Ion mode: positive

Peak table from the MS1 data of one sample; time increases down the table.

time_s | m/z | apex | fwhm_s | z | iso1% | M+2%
458 | 485.251 | 2.7e1 | 6 | - | - | -
458 | 597.335 | 1.1e1 | 6 | - | - | -
458 | 123.122 | 8.9e0 | 3 | - | - | -
459 | 596.302 | 2.2e1 | 5 | - | - | -
459 | 237.153 | 2.1e1 | 8 | - | - | -
459 | 140.994 | 6.1e0 | 9 | - | - | -
459 | 600.338 | 3.7e1 | 5 | - | - | -
459 | 133.101 | 3.1e1 | 5 | - | - | -
459 | 121.104 | 2.4e1 | 3 | - | - | -
459 | 119.087 | 2.4e1 | 5 | - | - | -
459 | 107.088 | 1.3e1 | 4 | - | - | -
459 | 277.085 | 8.6e0 | 4 | - | - | -
460 | 271.089 | 4.8e1 | 6 | - | - | -
460 | 268.080 | 2.7e1 | 6 | - | - | -
460 | 137.135 | 2.3e1 | 8 | - | - | -
460 | 105.069 | 1.6e1 | 3 | - | - | -
460 | 198.164 | 1.2e1 | 4 | - | - | -
460 | 119.085 | 2.4e1 | 9 | - | - | -
460 | 169.978 | 8.1e0 | 2 | - | - | -
461 | 125.097 | 1.0e1 | 3 | - | - | -
461 | 215.165 | 8.1e0 | 5 | - | - | -
461 | 111.518 | 8.1e0 | 5 | - | - | -
462 | 111.085 | 6.1e0 | 4 | - | - | -
462 | 159.966 | 8.1e0 | 4 | - | - | -
463 | 130.003 | 1.1e1 | 4 | - | - | -
463 | 135.117 | 1.5e1 | 4 | - | - | -
464 | 113.966 | 5.2e1 | 17 | - | - | -
464 | 115.969 | 1.5e1 | 5 | - | - | -
464 | 239.069 | 1.1e1 | 4 | - | - | -
464 | 269.086 | 4.1e1 | 4 | - | - | -
464 | 139.991 | 1.3e1 | 5 | - | - | -
465 | 110.020 | 2.1e1 | 20 | - | - | -
466 | 180.152 | 2.1e1 | 3 | - | - | -
466 | 268.082 | 1.7e1 | 4 | - | - | -
467 | 141.963 | 3.9e1 | 9 | - | - | -
468 | 115.965 | 1.7e1 | 3 | - | - | -
468 | 112.517 | 1.0e1 | 5 | - | - | -
469 | 128.954 | 5.2e1 | 25 | - | - | -
469 | 100.511 | 1.8e1 | 11 | - | - | -
469 | 154.998 | 1.5e1 | 6 | - | - | -
470 | 159.969 | 1.5e1 | 6 | - | - | -
470 | 111.519 | 1.2e1 | 6 | - | - | -
471 | 186.961 | 4.8e1 | 4 | - | - | -
472 | 141.963 | 4.4e1 | 3 | - | - | -
472 | 680.281 | 3.3e1 | 7 | - | - | -
472 | 505.289 | 4.1e1 | 9 | - | - | -
472 | 127.044 | 1.2e1 | 5 | - | - | -
473 | 513.288 | 3.2e1 | 6 | - | - | -
473 | 623.301 | 1.4e1 | 2 | - | - | -
473 | 738.174 | 1.2e1 | 4 | - | - | -
473 | 602.361 | 4.3e1 | 8 | - | - | -
473 | 111.987 | 2.4e1 | 8 | - | - | -
473 | 1222.588 | 1.0e1 | 4 | - | - | -
473 | 201.014 | 6.7e0 | 3 | - | - | -
474 | 643.242 | 1.1e1 | 5 | - | - | -
474 | 255.222 | 8.1e0 | 5 | - | - | -
474 | 445.304 | 7.1e0 | 3 | - | - | -
474 | 102.014 | 6.5e0 | 6 | - | - | -
474 | 284.244 | 9.1e0 | 5 | - | - | -
475 | 684.265 | 1.6e1 | 3 | - | - | -
475 | 583.316 | 1.3e1 | 4 | - | - | -
475 | 313.125 | 8.1e0 | 6 | - | - | -
475 | 299.244 | 4.3e1 | 6 | - | - | -
475 | 495.280 | 1.0e1 | 5 | - | - | -
475 | 127.039 | 1.0e1 | 5 | - | - | -
476 | 100.507 | 1.6e1 | 8 | - | - | -
476 | 680.272 | 2.7e1 | 6 | - | - | -
477 | 283.251 | 3.8e1 | 7 | - | - | -
477 | 679.270 | 2.8e1 | 7 | - | - | -
477 | 485.298 | 2.8e1 | 5 | - | - | -
477 | 565.310 | 2.1e1 | 5 | - | - | -
477 | 169.982 | 1.5e1 | 9 | - | - | -
477 | 139.992 | 1.4e1 | 4 | - | - | -
477 | 621.242 | 1.0e1 | 4 | - | - | -
477 | 739.143 | 9.1e0 | 4 | - | - | -
477 | 171.998 | 1.3e1 | 4 | - | - | -
478 | 605.297 | 1.5e1 | 3 | - | - | -
478 | 603.353 | 1.4e1 | 9 | - | - | -
479 | 112.018 | 4.2e1 | 21 | - | - | -
479 | 186.959 | 3.9e1 | 7 | - | - | -
479 | 283.245 | 4.1e1 | 5 | - | - | -
479 | 153.992 | 8.1e0 | 2 | - | - | -
480 | 636.231 | 2.3e1 | 4 | - | - | -
480 | 249.061 | 1.0e1 | 5 | - | - | -
480 | 300.257 | 8.1e0 | 4 | - | - | -
480 | 100.012 | 6.1e0 | 8 | - | - | -
481 | 583.300 | 1.2e1 | 6 | - | - | -
481 | 201.001 | 7.1e0 | 5 | - | - | -
481 | 607.317 | 3.2e1 | 5 | - | - | -
481 | 302.261 | 2.2e1 | 3 | - | - | -
481 | 640.251 | 1.9e1 | 5 | - | - | -
481 | 641.259 | 1.7e1 | 5 | - | - | -
481 | 111.520 | 1.2e1 | 6 | - | - | -
482 | 568.327 | 3.5e1 | 5 | - | - | -
482 | 547.294 | 2.4e1 | 3 | - | - | -
482 | 113.014 | 7.1e0 | 5 | - | - | -
483 | 141.962 | 4.6e1 | 11 | 1 | 13 | -
483 | 531.297 | 4.4e1 | 3 | - | - | -
483 | 532.312 | 1.7e1 | 4 | - | - | -
484 | 115.970 | 1.9e1 | 8 | - | - | -
